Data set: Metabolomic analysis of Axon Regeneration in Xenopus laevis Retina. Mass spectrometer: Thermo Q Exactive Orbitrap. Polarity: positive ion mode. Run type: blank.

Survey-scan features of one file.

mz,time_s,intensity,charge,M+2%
394.352,293,6.1e4,-,-
202.144,293,5.9e4,-,-
90.055,293,4.6e4,-,-
452.321,293,4.4e4,-,-
83.053,296,8.9e4,-,-
176.092,296,7.8e4,-,-
76.076,296,6.0e4,-,-
116.071,296,5.2e4,-,-
176.128,297,1.8e5,-,-
138.091,297,7.5e4,-,-
347.080,297,5.2e4,-,-
279.086,298,2.1e5,-,-
171.993,298,1.3e5,-,-
159.149,298,1.0e5,-,-
380.213,298,6.4e4,-,-
137.107,298,4.7e4,-,-
71.025,300,1.7e5,-,-
420.331,300,1.3e5,-,-
196.126,300,7.6e4,-,-
85.040,300,7.1e4,-,-
324.238,300,5.7e4,-,-
305.148,301,9.4e5,1,36
332.212,301,4.5e5,-,-
319.163,301,4.1e5,-,-
305.157,301,3.8e5,-,-
146.165,301,1.7e5,-,-
144.965,301,1.5e5,-,-
321.159,301,1.4e5,-,-
601.132,301,1.3e5,-,-
144.972,301,1.1e5,-,-
202.022,301,9.8e4,-,-
204.220,301,9.0e4,-,-
301.162,301,8.8e4,-,-
145.988,301,8.3e4,-,-
104.959,301,8.1e4,-,-
144.993,301,7.5e4,-,-
146.962,301,7.4e4,-,-
354.189,301,7.3e4,-,-
298.310,301,7.1e4,-,-
215.223,302,3.9e5,-,-
